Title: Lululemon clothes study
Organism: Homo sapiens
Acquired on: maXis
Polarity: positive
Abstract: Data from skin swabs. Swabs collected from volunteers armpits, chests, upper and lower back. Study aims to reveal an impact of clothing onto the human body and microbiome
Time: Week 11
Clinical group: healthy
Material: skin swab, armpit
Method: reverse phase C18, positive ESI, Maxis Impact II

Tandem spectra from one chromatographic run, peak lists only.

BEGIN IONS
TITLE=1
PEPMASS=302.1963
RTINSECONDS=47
123.119 12
132.103 12
141.069 14
151.005 12
157.082 12
165.069 14
169.040 14
189.107 17
189.129 13
202.109 13
203.147 13
211.112 13
222.058 12
228.183 12
255.130 15
261.146 15
300.183 13
302.197 100
END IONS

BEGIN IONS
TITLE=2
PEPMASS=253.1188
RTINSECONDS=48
93.071 6
105.074 8
121.042 8
122.095 11
139.050 41
140.052 11
146.100 9
159.060 7
169.193 7
178.056 7
192.101 6
194.083 6
214.012 8
220.077 6
234.026 7
235.058 5
237.076 15
253.118 100
END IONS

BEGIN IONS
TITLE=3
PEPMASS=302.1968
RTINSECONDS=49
95.051 11
102.092 22
121.082 18
122.096 11
123.104 11
127.041 13
132.089 15
137.096 12
150.101 14
169.084 11
184.175 13
189.124 11
202.115 16
229.113 11
239.076 13
286.183 11
295.068 12
302.197 100
END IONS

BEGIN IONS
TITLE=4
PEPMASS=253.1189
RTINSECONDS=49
85.105 11
97.049 11
97.069 10
102.090 10
106.066 10
139.024 11
139.052 20
140.053 13
143.085 9
149.114 8
150.057 8
155.109 9
160.049 10
193.157 12
193.176 10
230.109 8
235.117 8
253.118 100
END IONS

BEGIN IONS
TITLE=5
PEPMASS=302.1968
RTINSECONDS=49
102.068 21
102.092 26
102.994 10
139.057 7
157.084 12
161.078 8
202.104 7
221.058 7
225.094 10
237.969 9
243.192 14
244.090 9
263.164 8
275.054 7
283.159 9
285.136 8
286.179 7
302.197 100
END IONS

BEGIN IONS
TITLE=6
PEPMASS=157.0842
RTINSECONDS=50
97.071 12
98.864 4
99.078 15
102.973 19
111.081 21
116.107 15
117.957 15
134.012 15
137.056 11
138.084 12
141.060 32
157.083 100
END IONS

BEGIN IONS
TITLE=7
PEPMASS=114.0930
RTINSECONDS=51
97.069 24
114.091 100
END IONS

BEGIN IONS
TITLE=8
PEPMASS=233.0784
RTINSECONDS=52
86.020 28
94.067 20
95.046 20
109.069 17
124.106 19
132.022 20
132.107 21
135.083 17
139.037 22
159.103 17
169.055 24
187.031 21
197.006 17
198.117 19
199.088 20
199.136 19
217.105 17
233.076 100
END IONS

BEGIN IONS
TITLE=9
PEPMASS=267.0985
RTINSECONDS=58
113.063 17
117.057 13
132.985 17
139.051 16
164.067 16
166.085 15
167.109 17
177.098 17
181.087 9
209.117 25
214.111 12
220.996 13
228.029 10
231.118 17
249.075 12
249.150 11
251.185 15
267.096 100
END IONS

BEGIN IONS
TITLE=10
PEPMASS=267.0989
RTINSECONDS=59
111.041 9
112.087 10
133.105 12
139.035 7
141.116 12
153.057 10
165.127 7
167.108 9
173.098 12
175.118 13
179.110 9
207.134 9
223.168 14
231.112 10
241.121 8
248.999 10
249.088 12
267.096 100
END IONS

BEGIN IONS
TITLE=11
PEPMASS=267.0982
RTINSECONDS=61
111.041 18
114.056 19
115.092 14
120.060 12
121.042 12
139.052 17
168.114 14
171.068 13
205.098 18
221.034 12
223.115 16
230.118 15
231.079 27
249.097 15
249.188 19
251.112 15
251.174 23
267.099 100
END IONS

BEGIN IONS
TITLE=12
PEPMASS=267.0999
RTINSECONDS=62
97.076 15
107.046 16
117.094 17
121.066 15
125.093 14
151.061 21
153.057 14
159.075 15
184.082 16
189.071 16
193.123 15
228.053 16
228.176 15
231.152 16
249.147 15
251.046 15
263.208 21
267.099 100
END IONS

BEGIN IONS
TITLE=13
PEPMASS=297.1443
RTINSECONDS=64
139.050 33
140.084 24
156.073 18
167.066 22
171.115 14
179.112 24
191.028 14
202.177 17
214.117 18
214.992 18
217.143 15
221.099 22
271.020 16
277.132 15
279.138 14
280.092 17
290.901 15
297.143 100
END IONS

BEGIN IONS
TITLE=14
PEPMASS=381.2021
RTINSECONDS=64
115.051 16
124.087 20
156.075 21
157.079 14
159.093 17
178.074 17
188.070 100
189.073 40
190.072 19
191.128 16
197.129 19
205.096 90
206.083 15
206.101 32
237.047 16
299.100 16
335.177 15
362.234 17
END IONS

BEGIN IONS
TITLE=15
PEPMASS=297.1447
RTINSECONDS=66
87.123 5
110.071 24
139.049 24
161.093 21
167.065 20
183.103 21
191.078 25
239.232 13
255.228 18
260.813 18
273.164 29
279.124 17
295.138 24
297.142 100
END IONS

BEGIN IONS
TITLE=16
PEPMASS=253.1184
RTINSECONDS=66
83.029 21
91.047 15
101.062 21
106.055 21
114.092 13
120.082 15
135.118 15
136.076 14
139.054 27
170.121 14
176.087 17
207.115 15
213.057 16
219.114 17
227.046 14
236.127 17
237.075 15
253.118 100
END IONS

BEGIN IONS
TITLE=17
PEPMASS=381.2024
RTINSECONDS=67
159.095 11
175.126 11
187.966 16
188.072 100
189.075 13
190.070 29
197.126 13
205.098 56
205.138 13
206.106 20
225.107 10
249.062 17
250.150 13
251.099 13
263.144 11
267.155 12
286.988 13
349.164 12
END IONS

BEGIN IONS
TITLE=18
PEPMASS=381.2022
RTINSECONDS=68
110.067 24
146.063 25
156.074 27
167.093 25
176.134 21
188.070 90
205.058 26
205.095 100
210.122 23
213.080 22
213.124 22
217.081 27
224.103 21
251.099 56
274.123 21
281.321 21
339.019 22
379.094 21
END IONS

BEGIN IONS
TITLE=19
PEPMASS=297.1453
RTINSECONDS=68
95.083 18
122.065 10
154.056 10
155.079 9
164.112 9
171.018 11
173.066 11
182.077 8
191.061 15
191.080 10
192.095 13
200.154 13
207.168 9
254.010 10
270.151 10
279.126 9
295.129 10
297.145 100
END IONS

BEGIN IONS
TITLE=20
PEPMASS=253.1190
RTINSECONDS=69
119.082 17
121.037 19
159.082 11
161.063 16
166.057 15
166.092 14
183.917 13
189.087 17
207.214 13
208.113 10
213.069 13
251.121 13
253.118 100
END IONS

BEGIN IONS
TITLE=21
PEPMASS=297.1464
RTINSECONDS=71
83.049 7
99.082 7
109.998 5
115.096 6
151.107 6
165.091 6
183.101 5
188.113 7
209.090 5
210.114 5
211.116 8
213.121 6
221.093 6
250.030 8
264.058 6
279.227 6
295.121 6
297.143 100
END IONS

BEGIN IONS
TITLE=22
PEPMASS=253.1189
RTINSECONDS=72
103.054 27
121.039 24
147.112 19
162.113 20
173.979 18
177.060 23
180.091 19
190.055 17
219.875 5
229.124 28
236.127 47
236.832 14
237.142 19
253.116 100
END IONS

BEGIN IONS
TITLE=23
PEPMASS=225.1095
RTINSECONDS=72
123.110 21
153.089 24
167.090 26
179.096 16
184.101 21
188.999 18
209.156 16
211.096 24
219.054 17
225.109 100
END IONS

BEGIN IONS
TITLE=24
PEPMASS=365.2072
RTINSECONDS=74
135.051 12
144.110 15
146.060 20
156.048 23
159.088 12
188.070 92
205.097 100
206.100 12
229.161 17
230.108 18
233.081 14
235.083 13
247.227 14
285.095 14
330.172 17
332.114 14
349.144 19
363.205 14
END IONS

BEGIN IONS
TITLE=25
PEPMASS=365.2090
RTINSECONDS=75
120.075 9
135.097 10
146.061 18
154.069 10
159.073 12
165.063 11
167.070 11
177.108 9
183.100 11
188.071 98
189.074 16
198.087 13
205.097 100
205.150 11
206.103 19
207.106 10
231.179 10
349.136 18
END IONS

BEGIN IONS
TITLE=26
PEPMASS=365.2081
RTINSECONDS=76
89.864 8
117.096 7
133.075 8
141.090 11
144.048 8
146.058 16
184.104 9
188.071 86
189.070 12
205.098 100
206.107 12
218.069 12
218.104 11
223.100 7
229.094 8
245.077 8
253.114 15
349.137 9
END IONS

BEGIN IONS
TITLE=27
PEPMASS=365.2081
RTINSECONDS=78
115.077 6
146.062 18
170.048 6
188.035 8
188.071 100
189.072 26
205.098 63
205.167 6
206.102 14
228.068 8
253.123 7
254.160 7
310.089 7
332.111 9
345.197 6
347.185 7
349.138 6
349.168 7
END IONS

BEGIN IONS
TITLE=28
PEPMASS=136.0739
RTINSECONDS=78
91.057 12
122.905 4
136.073 100
END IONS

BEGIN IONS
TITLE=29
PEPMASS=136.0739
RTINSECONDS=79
118.939 13
136.075 100
END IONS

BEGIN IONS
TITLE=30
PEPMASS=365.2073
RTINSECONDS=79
146.057 14
151.085 5
159.089 9
160.096 5
168.080 5
170.060 8
183.095 6
188.071 100
188.127 5
189.073 8
205.098 94
205.170 6
206.100 7
229.103 5
251.096 15
251.153 7
349.141 7
363.273 5
END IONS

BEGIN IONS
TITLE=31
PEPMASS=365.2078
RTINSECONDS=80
115.077 6
127.084 6
143.106 8
144.073 7
156.080 6
159.090 8
167.026 6
167.077 6
170.065 7
188.070 98
188.220 9
189.075 15
205.098 100
206.100 22
229.104 7
251.169 7
267.077 7
349.137 11
END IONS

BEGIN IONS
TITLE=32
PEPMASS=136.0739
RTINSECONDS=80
135.098 15
136.073 100
136.108 16
END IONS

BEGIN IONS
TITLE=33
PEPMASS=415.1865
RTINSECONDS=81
131.075 16
169.019 21
187.045 19
188.072 39
189.078 33
203.078 21
205.056 16
205.095 100
206.099 18
210.048 17
217.128 19
299.148 19
301.190 19
302.176 26
346.998 23
370.130 20
399.076 21
404.224 19
END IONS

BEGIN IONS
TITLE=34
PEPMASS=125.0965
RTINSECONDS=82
83.087 15
125.096 100
END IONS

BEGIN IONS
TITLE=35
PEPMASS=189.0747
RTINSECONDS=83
107.094 21
117.059 19
118.026 36
118.046 17
118.066 44
143.072 23
144.079 52
146.032 22
146.061 100
146.130 25
146.162 9
147.062 20
148.055 9
170.059 30
189.076 92
END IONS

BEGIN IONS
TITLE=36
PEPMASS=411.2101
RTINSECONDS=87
101.060 11
117.100 13
125.093 12
127.023 10
136.078 16
183.097 100
184.106 13
185.075 15
229.169 11
239.149 11
251.017 17
253.011 18
254.093 16
279.154 12
282.139 11
295.086 11
377.258 14
409.161 13
END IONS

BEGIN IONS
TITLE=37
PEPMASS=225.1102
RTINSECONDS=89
85.064 17
114.091 100
127.072 14
147.107 16
149.052 11
159.968 15
163.152 11
173.139 17
177.981 9
179.112 9
183.081 11
191.086 8
191.149 22
191.177 17
197.126 20
209.130 9
209.874 5
225.107 37
END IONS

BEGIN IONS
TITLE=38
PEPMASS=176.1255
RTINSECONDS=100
97.064 44
101.060 26
116.074 22
125.007 21
141.091 100
159.102 42
160.106 23
176.122 52
END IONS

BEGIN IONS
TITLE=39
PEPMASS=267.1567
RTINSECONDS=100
93.046 66
109.102 89
114.094 77
129.090 71
153.052 89
158.104 43
180.028 100
181.125 69
207.177 17
211.050 57
223.091 66
249.033 77
249.109 54
250.116 97
263.027 46
END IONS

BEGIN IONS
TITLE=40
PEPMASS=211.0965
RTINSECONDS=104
99.045 21
105.038 19
105.100 15
107.090 24
111.043 12
149.060 100
152.071 13
153.084 18
155.109 24
167.076 16
169.123 23
170.056 23
173.137 20
177.106 18
177.156 21
183.095 16
193.126 21
194.088 18
END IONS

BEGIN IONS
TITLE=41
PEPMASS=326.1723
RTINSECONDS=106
114.103 18
127.037 18
127.156 25
135.081 18
139.048 22
153.092 21
156.078 24
176.074 17
183.079 17
200.107 20
238.187 23
248.142 18
278.979 22
282.156 18
294.042 20
309.172 19
318.144 18
326.172 100
END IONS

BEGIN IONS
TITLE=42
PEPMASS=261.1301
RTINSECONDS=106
143.108 24
155.107 18
170.062 18
171.105 22
180.057 30
184.107 20
191.106 24
199.097 24
208.013 24
209.117 23
219.141 20
226.999 20
227.165 24
231.113 24
242.187 23
245.018 18
245.074 20
261.133 100
END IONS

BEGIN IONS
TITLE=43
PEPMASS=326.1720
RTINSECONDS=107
110.076 17
112.087 17
115.109 15
152.108 16
156.078 17
157.085 18
165.056 17
184.086 20
185.068 16
204.145 18
209.151 17
211.129 16
215.039 13
229.110 13
239.079 17
281.146 22
308.122 15
326.174 100
END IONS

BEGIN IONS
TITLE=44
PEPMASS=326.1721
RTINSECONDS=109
85.032 16
95.041 11
95.058 11
114.093 16
156.081 17
168.081 19
169.084 12
179.121 11
183.101 24
214.135 12
225.115 12
228.113 11
263.077 16
293.223 13
299.256 14
308.241 12
309.217 11
326.171 100
END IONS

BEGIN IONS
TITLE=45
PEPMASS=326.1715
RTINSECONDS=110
96.063 14
109.077 14
110.069 17
113.075 15
152.098 15
156.076 56
163.063 15
169.125 13
171.065 14
195.082 29
209.099 23
235.074 15
235.144 14
258.147 13
264.171 15
266.140 15
308.155 17
326.171 100
END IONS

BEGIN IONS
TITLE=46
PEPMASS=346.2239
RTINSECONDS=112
95.058 12
102.091 41
103.094 12
103.121 12
124.115 20
128.109 12
172.053 19
175.120 25
184.171 18
209.119 13
227.181 12
233.073 21
242.173 11
246.135 12
246.159 14
283.151 11
285.185 11
346.223 100
END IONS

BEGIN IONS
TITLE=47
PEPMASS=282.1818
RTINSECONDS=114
112.084 14
141.066 10
144.065 14
149.048 17
175.126 15
185.024 10
193.082 10
222.169 10
229.160 19
235.147 12
242.949 10
253.154 10
262.175 10
265.105 10
265.152 41
266.156 10
267.103 14
282.181 100
END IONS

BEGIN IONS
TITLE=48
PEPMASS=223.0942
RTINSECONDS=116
120.079 5
123.116 8
130.055 5
151.073 5
163.081 7
177.100 4
187.096 4
204.010 6
205.084 10
206.115 6
214.101 3
223.095 100
END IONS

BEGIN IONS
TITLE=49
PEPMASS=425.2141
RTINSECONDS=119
123.061 17
139.039 57
140.044 22
147.044 14
165.037 16
223.094 100
224.095 21
225.109 57
227.084 19
227.989 14
291.086 66
292.092 16
321.651 17
353.082 17
365.169 16
368.079 14
420.239 14
423.230 14
END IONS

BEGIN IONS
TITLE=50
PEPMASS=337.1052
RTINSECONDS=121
84.083 21
114.092 20
136.092 22
139.042 21
155.047 19
158.124 22
163.068 19
173.090 21
176.111 21
205.059 22
208.104 19
223.064 19
223.090 20
247.180 19
253.120 25
309.269 24
319.196 19
337.104 100
END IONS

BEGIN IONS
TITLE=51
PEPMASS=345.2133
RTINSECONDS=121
102.094 19
105.033 19
126.058 21
149.059 19
163.074 22
173.098 19
177.066 20
186.114 20
194.096 24
215.094 27
231.103 22
264.166 22
274.041 21
283.205 20
286.115 19
294.181 22
329.170 25
345.211 100
END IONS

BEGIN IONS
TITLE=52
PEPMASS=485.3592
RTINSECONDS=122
102.092 11
142.086 13
145.066 13
159.083 16
188.128 12
202.075 13
265.125 13
283.150 22
285.136 14
293.100 13
302.196 35
372.194 18
436.138 13
475.725 16
480.227 14
482.311 12
483.252 17
485.357 100
END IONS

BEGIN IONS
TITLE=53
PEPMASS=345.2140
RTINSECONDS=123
97.082 17
112.040 17
113.060 27
114.109 17
116.072 17
158.096 17
162.038 18
163.075 19
172.058 31
181.047 21
193.054 19
255.107 18
257.040 19
282.184 18
310.169 21
328.084 18
329.174 19
345.216 100
END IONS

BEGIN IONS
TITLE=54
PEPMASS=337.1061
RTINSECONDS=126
86.096 17
99.078 19
114.088 17
138.093 17
148.085 18
151.093 18
223.097 25
225.097 21
240.124 19
266.182 21
286.122 19
301.201 26
314.104 19
319.070 19
319.170 24
321.183 21
335.101 19
337.106 100
END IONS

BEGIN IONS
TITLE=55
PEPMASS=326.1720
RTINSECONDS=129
149.097 1
156.077 2
157.082 2
220.165 2
251.012 1
253.157 2
262.159 3
263.167 2
265.153 2
280.107 1
280.167 40
281.169 8
307.138 2
308.156 2
309.206 1
310.241 1
312.912 2
326.172 100
END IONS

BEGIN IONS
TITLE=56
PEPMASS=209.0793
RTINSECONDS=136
97.059 16
99.044 18
125.062 16
135.081 20
149.094 13
151.112 12
153.087 15
158.117 15
163.045 19
167.010 12
168.062 13
170.056 15
175.137 14
179.033 12
191.109 13
193.040 13
193.993 17
209.078 100
END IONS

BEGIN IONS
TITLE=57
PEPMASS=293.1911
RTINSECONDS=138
99.045 12
101.021 10
101.949 10
102.090 79
122.041 11
123.114 39
136.078 12
139.047 14
141.147 10
157.052 15
184.171 11
188.089 11
193.139 44
194.132 12
202.108 100
203.109 24
271.124 13
293.189 53
END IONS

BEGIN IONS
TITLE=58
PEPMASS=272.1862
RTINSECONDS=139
85.068 18
123.079 19
123.113 19
124.964 15
125.062 16
139.091 19
140.141 21
145.044 23
150.063 25
161.128 19
175.102 19
189.125 16
197.047 16
210.148 19
237.148 16
246.169 17
263.078 18
272.184 100
END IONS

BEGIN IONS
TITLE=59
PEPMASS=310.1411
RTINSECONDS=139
107.087 39
121.044 39
139.053 77
140.056 36
141.085 34
143.000 51
165.068 48
170.079 51
184.071 35
204.144 34
211.071 44
214.029 54
267.125 46
276.190 50
277.048 37
292.206 46
296.141 37
310.137 100
END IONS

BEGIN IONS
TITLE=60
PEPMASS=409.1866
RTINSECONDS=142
129.055 9
139.110 13
145.056 9
154.125 11
173.126 10
238.118 9
245.105 9
255.118 12
266.188 11
278.161 14
286.165 12
294.187 10
309.177 11
348.654 11
375.142 9
407.152 17
407.187 9
409.183 100
END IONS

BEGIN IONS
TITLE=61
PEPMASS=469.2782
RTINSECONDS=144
100.036 24
179.072 24
181.020 24
217.078 24
232.036 33
241.142 30
251.124 100
264.132 31
265.140 32
269.137 24
281.136 34
283.121 30
283.152 65
340.135 27
369.164 28
417.117 25
437.118 23
466.284 24
END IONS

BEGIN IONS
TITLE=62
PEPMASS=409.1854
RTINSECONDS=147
136.074 12
159.115 11
165.066 12
167.068 10
167.109 13
209.076 32
221.138 11
223.082 15
239.131 12
247.058 10
248.127 10
268.085 19
278.163 36
289.145 10
313.106 10
348.681 12
399.316 11
409.182 100
END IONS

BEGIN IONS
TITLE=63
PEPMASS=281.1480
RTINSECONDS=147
93.044 15
95.050 18
97.067 16
101.028 19
120.081 18
121.081 22
139.050 31
154.062 19
173.051 15
184.074 15
197.040 19
204.065 19
223.103 18
245.115 16
257.074 18
265.141 34
279.174 17
281.146 100
END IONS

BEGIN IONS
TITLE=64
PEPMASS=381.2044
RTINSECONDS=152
86.061 15
107.073 11
109.065 12
114.094 10
121.039 13
139.051 20
181.119 11
183.097 10
185.129 11
207.140 16
208.144 13
247.137 15
267.160 11
363.195 14
379.147 11
379.183 13
379.217 11
381.202 100
END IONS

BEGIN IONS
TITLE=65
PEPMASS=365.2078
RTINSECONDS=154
107.084 6
123.081 4
123.117 6
124.122 5
125.100 9
133.098 5
139.054 7
161.098 4
165.065 9
173.138 4
191.140 7
240.243 4
329.182 18
347.195 29
347.316 4
348.193 5
363.189 8
365.208 100
END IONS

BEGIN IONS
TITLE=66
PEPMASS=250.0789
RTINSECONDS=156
97.062 80
105.051 80
137.095 62
139.051 77
139.112 77
147.044 85
155.084 67
159.100 69
166.082 77
167.105 85
169.096 64
193.048 100
202.066 85
217.052 72
231.069 62
234.149 72
235.137 64
239.047 97
END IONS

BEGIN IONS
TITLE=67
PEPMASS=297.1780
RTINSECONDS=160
83.085 9
91.055 8
103.052 8
123.060 7
123.114 11
132.059 7
136.076 8
141.065 15
176.121 7
202.086 7
202.134 7
208.055 7
279.166 17
280.167 13
295.172 8
295.206 8
295.234 9
297.175 100
END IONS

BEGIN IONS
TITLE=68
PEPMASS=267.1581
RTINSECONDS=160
95.087 22
101.058 19
107.083 22
122.102 23
123.081 22
159.087 33
161.063 19
161.095 19
173.092 18
181.084 20
183.062 18
183.097 18
190.017 17
191.099 19
205.152 20
251.121 28
265.136 32
267.155 100
END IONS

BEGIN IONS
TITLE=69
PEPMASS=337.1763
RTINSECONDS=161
93.072 15
120.082 13
121.094 17
123.057 16
133.076 16
139.050 56
189.147 13
207.016 16
207.102 15
250.144 15
258.128 15
259.182 13
265.156 16
279.127 20
282.963 20
307.136 14
335.151 13
337.173 100
END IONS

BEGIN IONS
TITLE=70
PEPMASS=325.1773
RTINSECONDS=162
87.043 9
109.062 9
139.053 25
140.056 9
141.062 9
175.039 15
187.148 8
191.110 8
215.076 9
220.111 12
251.121 14
285.098 8
289.222 9
291.199 9
294.160 9
307.153 9
323.151 14
325.175 100
END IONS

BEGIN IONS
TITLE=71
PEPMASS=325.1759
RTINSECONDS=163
123.081 16
130.082 21
139.051 24
139.115 16
153.094 24
199.150 21
217.040 16
219.099 16
235.134 16
247.148 15
251.194 19
262.850 23
263.163 16
265.152 21
267.163 25
270.145 19
323.144 29
325.175 100
END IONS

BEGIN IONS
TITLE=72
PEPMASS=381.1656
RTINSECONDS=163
123.077 43
139.049 100
139.082 46
143.110 40
163.071 62
165.068 53
165.088 49
207.122 40
239.091 60
283.121 43
320.098 40
331.168 40
345.167 42
363.160 97
363.189 72
364.200 40
365.166 40
365.219 57
END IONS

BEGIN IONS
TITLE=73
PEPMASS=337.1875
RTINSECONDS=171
100.048 12
117.093 13
133.105 20
138.122 13
139.050 24
139.100 13
139.109 12
148.004 14
177.007 12
188.146 13
203.072 13
263.108 13
277.153 18
302.169 15
318.146 15
335.148 16
335.208 14
337.185 100
END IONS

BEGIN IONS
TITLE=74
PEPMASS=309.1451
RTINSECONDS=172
97.066 25
121.094 30
123.119 28
124.117 31
139.040 26
157.064 26
165.130 26
208.095 27
211.090 26
233.117 27
234.994 26
265.124 27
276.154 26
277.075 30
289.035 31
293.208 42
307.151 47
309.144 100
END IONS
